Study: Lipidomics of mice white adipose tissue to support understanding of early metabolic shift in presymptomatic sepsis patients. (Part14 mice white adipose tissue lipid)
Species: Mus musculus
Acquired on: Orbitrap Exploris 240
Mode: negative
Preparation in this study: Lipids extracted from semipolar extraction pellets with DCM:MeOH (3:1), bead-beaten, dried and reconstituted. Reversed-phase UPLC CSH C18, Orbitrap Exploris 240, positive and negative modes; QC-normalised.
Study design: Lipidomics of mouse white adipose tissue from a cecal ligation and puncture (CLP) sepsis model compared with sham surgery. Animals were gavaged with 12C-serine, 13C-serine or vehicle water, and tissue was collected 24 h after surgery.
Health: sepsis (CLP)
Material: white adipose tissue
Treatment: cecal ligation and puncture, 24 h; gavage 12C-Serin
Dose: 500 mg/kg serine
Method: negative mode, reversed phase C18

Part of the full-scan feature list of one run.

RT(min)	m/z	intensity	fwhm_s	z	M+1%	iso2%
9.85	1086.129	4.5e5	10	1	102	66
9.85	1014.089	1.8e5	8	1	97	-
9.85	858.526	1.5e5	10	1	50	-
9.85	1030.093	1.4e5	16	-	-	-
9.86	922.578	4.4e5	10	1	55	15
9.86	984.549	2.2e5	11	1	59	27
9.86	1032.091	2.0e5	16	-	-	-
9.86	593.122	1.8e5	10	1	54	30
9.86	461.116	1.7e5	24	-	-	-
9.86	1031.094	1.6e5	12	-	-	-
9.88	844.562	1.4e5	11	1	60	40
9.89	997.077	4.0e5	10	-	-	-
9.89	807.103	3.5e5	9	1	30	14
9.89	1052.536	1.3e5	10	-	-	-
9.90	977.152	3.9e5	9	1	81	71
9.90	1040.121	3.4e5	15	1	78	74
9.90	857.600	1.6e5	10	-	-	-
9.91	992.076	3.4e5	8	1	78	75
9.91	898.578	2.9e5	12	1	54	19
9.91	1070.096	1.6e5	9	-	-	-
9.92	996.076	5.7e5	9	-	-	-
9.92	1056.044	5.4e5	10	1	84	100
9.92	998.075	4.2e5	10	1	67	47
9.92	1006.107	1.4e5	9	1	98	-
9.93	1048.012	1.1e6	10	1	73	63
9.93	1046.014	7.9e5	10	1	86	-
9.93	963.119	5.9e5	9	1	80	85
9.93	986.045	5.9e5	10	1	64	98
9.93	982.044	5.3e5	9	1	83	104
9.93	1037.120	3.9e5	9	1	98	88
9.94	1037.983	2.9e5	9	1	69	63
9.94	1035.984	1.8e5	9	1	93	-
9.94	978.018	1.2e5	9	1	72	51
9.98	1071.167	3.0e5	9	1	93	89
9.98	1028.160	1.4e5	15	1	61	-
9.98	880.606	1.4e5	11	1	64	19
9.98	1140.155	1.3e5	9	1	102	64
9.99	967.108	2.2e5	13	-	-	-
10.01	958.071	1.3e5	11	-	-	-
10.01	212.911	1.2e5	4	-	-	-
10.02	968.103	2.3e5	11	1	57	-
10.02	1139.154	1.3e5	10	-	-	-
10.03	734.338	2.3e5	9	-	-	-
10.03	736.336	1.4e5	10	1	38	23
10.04	724.309	5.8e5	9	1	42	92
10.05	728.304	1.9e5	9	1	35	19
10.09	305.936	1.2e5	41	-	-	-
10.11	303.939	2.0e5	38	-	-	-
10.13	1083.121	4.2e5	8	1	82	-
10.13	1082.121	3.8e5	8	-	-	-
10.13	352.853	1.7e5	3	-	-	-
10.15	748.528	4.1e5	13	1	54	14
10.15	1020.182	2.5e5	11	-	-	-
10.15	1046.200	1.3e5	10	1	91	87
10.16	1097.198	2.6e5	10	1	93	91
10.17	1021.182	3.8e5	11	1	76	53
10.17	1054.168	1.9e5	12	-	-	-
10.18	1053.167	1.7e5	12	-	-	-
10.19	1019.181	3.1e5	11	-	-	-
10.20	984.206	2.9e5	14	1	81	46
10.20	1136.065	2.4e5	9	1	87	-
10.20	1128.035	1.8e5	7	1	64	60
10.20	1055.167	1.5e5	14	1	73	-
10.22	1092.059	3.0e5	8	1	83	71
10.22	983.205	2.8e5	16	-	-	-
10.23	1102.087	5.7e5	8	-	-	-
10.23	1007.166	5.1e5	9	1	91	87
10.23	1072.095	4.8e5	13	1	105	-
10.23	1075.093	4.0e5	12	1	68	38
10.23	1138.063	3.0e5	9	1	82	76
10.23	1090.059	2.1e5	8	1	89	-
10.24	229.874	2.6e5	64	-	-	-
10.24	1029.195	2.2e5	5	-	-	-
10.24	1127.168	1.6e5	8	1	97	87
10.24	346.018	1.5e5	19	-	-	-
10.25	1100.088	4.1e5	10	1	104	-
10.25	1003.170	2.5e5	10	1	88	56
10.25	239.903	1.8e5	18	-	-	-
10.25	207.976	1.7e5	18	-	-	-
10.25	596.101	1.6e5	9	-	-	-
10.25	1110.122	1.4e5	9	-	-	-
10.25	1071.167	1.3e5	12	-	-	-
10.26	249.978	7.0e5	18	-	-	-
10.26	1074.093	6.4e5	12	-	-	-
10.26	221.025	5.2e5	18	1	8	-
10.26	225.897	5.1e5	18	-	-	-
10.26	804.106	4.7e5	9	1	78	43
10.26	1036.118	4.6e5	8	1	83	84
10.26	239.949	4.4e5	18	-	-	-
10.26	1103.086	4.1e5	9	1	69	40
10.26	1079.188	4.0e5	10	1	90	90
10.26	352.853	2.3e5	3	-	-	-
10.26	595.100	2.3e5	10	-	-	-
10.26	608.526	2.2e5	11	1	44	-
10.26	882.553	2.1e5	12	1	51	-
10.26	205.988	1.7e5	8	-	-	-
10.26	1111.122	1.6e5	6	1	69	52
10.26	1031.188	1.4e5	6	1	67	46
10.26	204.974	1.4e5	44	-	-	-
10.26	241.946	1.3e5	18	-	-	-
10.26	597.100	1.2e5	9	-	-	-
10.27	803.105	5.7e5	10	-	-	-
10.27	899.582	5.6e5	12	1	35	-
10.27	256.955	5.4e5	134	-	-	-
10.27	1028.536	3.4e5	12	1	72	23
10.27	1001.172	2.0e5	10	1	91	-
10.27	1090.508	1.8e5	13	1	54	-
10.27	1089.506	1.6e5	10	-	-	-
10.27	1096.525	1.5e5	12	-	-	-
10.27	914.552	1.5e5	12	1	77	-
10.27	1021.518	1.4e5	13	-	-	-
10.27	889.553	1.3e5	11	-	-	-
10.28	210.950	6.3e5	105	-	-	-
10.28	820.563	4.2e5	12	1	52	-
10.28	966.565	3.4e5	12	1	55	18
10.28	921.150	1.3e5	11	1	82	73
10.29	960.549	6.2e5	12	1	52	19
10.29	493.242	3.1e5	20	-	-	-
10.30	898.578	1.2e6	12	-	-	-
10.30	888.550	2.1e5	12	-	-	-
10.30	847.580	1.8e5	12	-	-	-
10.30	1035.566	1.5e5	10	-	-	-
10.30	1158.494	1.4e5	12	1	47	-
10.31	512.166	1.9e5	19	-	-	-
10.31	313.968	1.6e5	131	-	-	-
10.31	1072.169	1.5e5	11	1	90	56
10.32	1011.203	1.9e5	14	1	87	-
10.33	822.562	1.7e5	13	-	-	-
10.33	1062.139	1.2e5	9	-	-	-
10.35	716.523	1.0e6	12	1	46	11
10.35	1206.060	1.4e5	15	1	80	85
10.36	1142.155	2.1e5	8	1	59	24
10.36	1063.137	1.7e5	8	1	66	57
10.36	957.120	1.6e5	8	1	39	-
10.37	751.458	6.1e5	10	1	42	12
10.37	953.121	5.6e5	9	1	96	82
10.37	935.111	2.7e5	10	-	-	-
10.37	1089.159	2.1e5	7	1	90	56
10.37	1061.139	1.3e5	9	-	-	-
10.38	679.496	1.1e6	8	1	43	12
10.38	747.484	4.8e5	7	1	46	-
10.38	299.002	3.0e5	22	-	-	-
10.38	271.921	1.8e5	20	-	-	-
10.38	504.135	1.7e5	50	-	-	-
10.38	795.466	1.6e5	10	1	52	-
10.38	794.332	1.3e5	8	-	-	-
10.39	1031.155	3.5e5	8	1	39	14
10.39	1139.154	3.1e5	11	1	96	90
10.39	746.487	1.2e5	8	-	-	-
10.40	760.354	9.6e5	9	1	43	69
10.40	678.499	2.6e5	8	-	-	-
10.40	696.487	1.5e5	8	1	63	-
10.40	773.331	1.5e5	8	1	45	84
10.40	492.109	1.4e5	47	1	27	80
10.40	796.330	1.4e5	8	1	45	35
10.41	754.320	6.8e5	9	1	41	17
10.41	804.362	1.4e5	8	1	51	-
10.42	856.606	2.3e5	14	1	60	24
10.42	770.383	1.4e5	12	1	50	50
10.44	936.111	6.4e5	8	1	69	86
10.45	1198.030	1.3e5	11	-	-	-
10.46	946.136	1.5e5	8	1	71	85
10.46	918.052	1.3e5	4	1	66	-
10.48	926.080	5.6e5	5	1	63	103
10.48	917.185	4.5e5	7	1	87	75
10.48	988.045	4.0e5	5	1	66	53
10.48	996.082	3.8e5	7	1	83	95
10.48	977.161	2.6e5	6	1	68	76
10.49	1006.124	4.6e5	7	1	98	76
10.49	922.078	3.6e5	6	1	77	94
10.49	903.153	3.3e5	5	1	70	66
10.49	986.047	3.0e5	5	1	82	-
10.49	1131.123	1.3e5	3	-	-	-
10.50	1086.129	5.4e5	14	1	103	67
10.50	970.199	1.9e5	7	1	62	59
10.50	1070.219	1.3e5	3	-	-	-
10.51	932.108	2.4e5	7	1	83	-
10.51	1112.149	2.1e5	17	-	-	-
10.51	378.918	1.8e5	15	-	-	-
10.51	944.185	1.4e5	6	-	-	-
10.51	248.900	1.4e5	15	-	-	-
10.53	748.135	2.9e5	8	-	-	-
10.53	728.108	2.4e5	8	-	-	-
10.53	729.106	2.0e5	10	-	-	-
10.53	1152.125	1.4e5	7	-	-	-
10.54	907.207	9.8e5	10	1	90	88
10.54	1085.127	5.3e5	12	-	-	-
10.54	461.116	3.3e5	13	1	48	-
10.54	1113.149	3.0e5	16	-	-	-
10.54	727.107	2.9e5	12	-	-	-
10.54	1103.117	2.9e5	18	-	-	-
10.54	1132.120	2.6e5	14	1	54	-
10.54	1182.127	2.1e5	18	-	-	-
10.54	1122.132	2.0e5	12	-	-	-
10.54	320.886	2.0e5	7	-	-	-
10.54	889.196	1.6e5	7	1	75	-
10.54	1141.225	1.4e5	5	-	-	-
10.55	1128.177	9.6e5	14	-	-	-
10.55	1120.136	9.0e5	17	-	-	-
10.55	1129.114	3.9e5	16	-	-	-
10.55	1079.171	3.2e5	10	-	-	-
10.55	1073.143	2.2e5	11	-	-	-
10.55	1138.146	1.9e5	14	-	-	-
10.55	365.884	1.7e5	148	-	-	-
10.55	507.121	1.7e5	7	-	-	-
10.55	945.182	1.6e5	8	-	-	-
10.55	1130.180	1.6e5	7	-	-	-
10.55	576.863	1.4e5	7	-	-	-
10.56	1158.149	1.4e5	7	1	88	-
10.56	1116.057	1.3e5	16	-	-	-
10.57	1070.145	3.2e5	11	-	-	-
10.57	1123.174	2.3e5	11	-	-	-
10.57	1193.158	2.1e5	12	-	-	-
10.57	294.885	1.3e5	12	-	-	-
10.57	1024.200	1.3e5	11	-	-	-
10.58	1111.106	8.0e5	18	-	-	-
10.58	1121.135	4.6e5	17	-	-	-
10.58	1071.142	3.8e5	9	1	74	-
10.58	1050.251	3.7e5	10	-	-	-
10.58	1131.116	3.3e5	14	-	-	-
10.58	803.196	2.2e5	11	-	-	-
10.58	1106.189	2.0e5	6	-	-	-
10.58	1122.174	1.9e5	8	-	-	-
10.58	805.193	1.8e5	9	-	-	-
10.58	1032.470	1.8e5	10	-	-	-
10.58	434.872	1.6e5	22	-	-	-
10.58	1061.232	1.6e5	11	-	-	-
10.58	1110.178	1.6e5	11	-	-	-
10.58	1070.216	1.5e5	10	-	-	-
10.58	789.612	1.3e5	9	-	-	-
10.60	240.058	1.2e6	10	1	11	-
10.60	224.027	9.8e5	9	-	-	-
10.60	1175.153	3.6e5	14	1	83	59
10.60	1102.116	2.9e5	19	-	-	-
10.60	1146.199	2.4e5	11	-	-	-
10.60	1145.198	1.9e5	14	-	-	-
10.60	502.859	1.4e5	118	-	-	-
10.61	241.056	1.0e6	9	-	-	-
10.61	1165.123	5.5e5	16	-	-	-
10.61	1026.393	3.7e5	8	1	90	-
10.61	1069.143	3.2e5	8	-	-	-
10.61	1026.109	3.0e5	10	-	-	-
10.61	1137.246	2.6e5	6	1	112	-
10.61	1192.156	2.1e5	13	-	-	-
10.61	1102.212	2.0e5	8	-	-	-
10.61	789.144	1.8e5	10	1	80	-
10.61	1183.129	1.8e5	18	-	-	-
10.61	954.124	1.8e5	10	-	-	-
10.61	1106.031	1.7e5	8	-	-	-
10.61	1160.150	1.5e5	10	-	-	-
10.62	203.087	7.9e5	12	-	-	-
10.62	834.526	7.7e5	10	1	47	-
10.62	225.025	7.3e5	9	-	-	-
10.62	1142.085	7.2e5	20	-	-	-
10.62	1166.122	6.8e5	16	1	62	-
10.62	1129.174	4.4e5	8	-	-	-
10.62	1080.172	2.9e5	8	1	96	-
10.62	299.044	2.6e5	6	-	-	-
10.62	751.547	2.4e5	12	-	-	-
10.62	1059.231	2.1e5	8	-	-	-
10.62	729.177	2.1e5	11	1	61	-
10.62	390.095	1.7e5	10	-	-	-
10.62	1165.200	1.7e5	14	-	-	-
10.62	227.495	1.7e5	8	-	-	-
10.62	810.526	1.6e5	7	-	-	-
10.62	1194.154	1.6e5	15	-	-	-
10.63	203.074	3.3e5	12	-	-	-
10.63	964.483	2.9e5	10	1	61	-
10.63	1184.125	2.6e5	16	-	-	-
10.63	902.513	2.4e5	8	-	-	-
10.63	1169.118	2.1e5	13	-	-	-
10.63	744.545	1.7e5	10	-	-	-
10.63	804.196	1.6e5	8	-	-	-
10.63	1017.293	1.5e5	8	-	-	-
10.63	320.886	1.3e5	33	-	-	-
10.64	1164.123	4.7e5	17	-	-	-
10.64	1174.150	3.5e5	10	-	-	-
10.64	1022.210	3.4e5	18	1	63	-
10.64	1112.098	3.2e5	9	-	-	-
10.64	201.071	2.0e5	12	-	-	-
10.64	1115.061	1.7e5	3	-	-	-
10.64	1044.174	1.5e5	7	-	-	-
10.66	896.497	3.8e5	11	1	76	-
10.66	1130.113	3.2e5	18	-	-	-
10.66	1069.217	2.8e5	12	-	-	-
10.66	1147.198	1.9e5	12	-	-	-
10.66	1026.441	1.6e5	5	-	-	-
10.66	597.099	1.6e5	8	-	-	-
10.66	1207.167	1.4e5	6	1	120	-
10.66	1068.220	1.4e5	6	-	-	-
10.66	1178.151	1.4e5	6	-	-	-
10.66	824.498	1.4e5	10	-	-	-
10.66	1030.156	1.3e5	6	-	-	-
10.67	1144.083	6.4e5	20	1	60	52
10.67	1168.118	2.8e5	17	-	-	-
10.67	1026.149	2.4e5	3	-	-	-
10.67	1137.143	2.0e5	18	-	-	-
10.68	750.544	4.1e5	11	-	-	-
10.68	593.122	1.4e5	8	-	-	-
10.69	743.542	6.9e5	12	-	-	-
10.69	1143.085	5.0e5	21	-	-	-
10.69	595.101	4.4e5	8	1	50	-
10.69	641.107	1.6e5	5	-	-	-
10.69	1067.220	1.3e5	5	-	-	-
10.70	1140.081	4.0e5	25	1	75	-
10.70	792.553	2.1e5	12	-	-	-
10.70	1151.123	1.5e5	24	-	-	-
10.70	1159.151	1.4e5	6	1	96	-
10.71	988.047	1.3e5	9	-	-	-
10.73	1011.200	2.0e5	12	-	-	-
10.73	1128.109	1.6e5	7	-	-	-
10.73	248.900	1.2e5	30	-	-	-
10.76	1012.201	1.5e5	14	-	-	-
10.77	1014.198	1.3e5	9	-	-	-
10.78	893.155	4.8e5	14	-	-	-
10.78	894.156	4.5e5	13	1	80	50
10.78	969.192	1.3e5	13	-	-	-
10.80	803.105	1.7e5	13	-	-	-
10.80	1013.199	1.6e5	12	-	-	-
10.81	965.194	4.4e5	18	1	91	89
10.81	1147.089	1.7e5	13	1	102	67
10.82	1138.064	3.4e5	9	1	74	-
10.82	877.141	1.6e5	18	-	-	-
10.82	897.153	1.3e5	13	-	-	-
10.83	876.145	1.7e5	19	-	-	-
10.85	1136.065	2.3e5	9	1	109	-
10.85	219.892	1.4e5	13	-	-	-
10.87	303.939	1.6e5	14	-	-	-
10.89	221.889	1.3e5	13	-	-	-
10.91	788.580	2.7e5	14	1	48	-
10.94	231.917	2.1e5	118	-	-	-
10.94	1093.239	1.8e5	14	1	91	-
10.97	998.075	1.3e5	10	1	67	46
10.98	229.874	2.2e5	62	-	-	-
10.98	830.377	2.0e5	14	-	-	-
10.98	492.109	1.6e5	107	-	-	-
10.99	744.139	4.5e5	9	-	-	-
10.99	745.137	3.5e5	9	-	-	-
10.99	891.176	2.7e5	9	-	-	-
11.00	780.336	8.7e5	14	1	44	-
11.00	743.139	5.9e5	10	-	-	-
11.00	892.177	2.4e5	8	-	-	-
11.00	801.126	2.1e5	9	1	73	56
11.00	239.903	1.5e5	24	-	-	-
11.00	774.345	1.5e5	14	1	50	-
11.01	249.978	7.4e5	10	-	-	-
11.01	239.949	4.8e5	14	-	-	-
11.01	225.897	4.8e5	16	-	-	-
11.01	796.398	4.2e5	9	1	40	34
11.01	221.025	4.0e5	35	-	-	-
11.01	352.853	3.3e5	3	-	-	-
11.01	231.932	2.7e5	3	-	-	-
11.01	722.502	2.4e5	12	-	-	-
11.01	512.166	2.0e5	20	-	-	-
11.01	271.921	1.8e5	21	-	-	-
11.01	241.946	1.7e5	16	-	-	-
11.01	806.427	1.5e5	5	1	44	-
11.01	227.894	1.5e5	16	-	-	-
11.01	205.988	1.3e5	13	-	-	-
11.01	832.375	1.3e5	14	1	42	-
11.01	840.405	1.3e5	9	1	52	-
11.01	831.378	1.2e5	14	-	-	-
11.02	773.499	8.4e5	11	-	-	-
11.02	777.473	6.9e5	11	1	48	14
11.02	210.950	4.7e5	147	-	-	-
11.02	799.347	2.2e5	14	1	47	70
11.02	821.481	2.1e5	12	-	-	-
11.02	494.106	2.0e5	20	1	26	28
11.02	746.137	1.6e5	9	1	53	-
11.03	704.515	5.4e5	11	-	-	-
11.03	1131.132	3.9e5	9	1	111	-
11.03	491.359	1.3e5	10	1	43	-
11.04	695.483	1.8e5	12	-	-	-
11.05	1025.162	1.1e6	11	1	89	86
11.05	774.502	3.5e5	12	1	29	-
11.05	822.345	2.1e5	13	-	-	-
11.05	872.497	1.7e5	11	-	-	-
11.05	820.348	1.7e5	14	-	-	-
11.06	299.002	2.5e5	148	-	-	-
11.06	772.502	1.9e5	11	-	-	-
11.06	1086.129	1.4e5	10	1	95	-
11.08	1071.167	7.7e5	8	1	81	85
11.08	880.606	7.5e5	12	1	62	19
11.08	953.122	5.2e5	10	1	90	94
11.08	810.526	2.8e5	11	1	57	-
11.08	782.336	1.4e5	15	1	44	-
11.08	940.483	1.3e5	9	-	-	-
11.08	1085.128	1.2e5	12	-	-	-
11.09	1029.159	3.2e5	12	1	50	-
11.10	256.955	3.8e5	147	-	-	-
11.10	1139.153	2.3e5	17	1	97	95
11.10	857.610	1.2e5	12	-	-	-
11.11	219.845	7.8e5	146	-	-	-
11.11	838.596	1.2e5	12	1	51	-
11.13	221.842	5.4e5	141	-	-	-
11.13	263.889	2.2e5	143	-	-	-
11.13	255.822	2.1e5	142	-	-	-
11.13	257.819	1.8e5	146	-	-	-
11.13	308.908	1.2e5	142	-	-	-
11.15	750.544	3.0e5	12	1	51	13
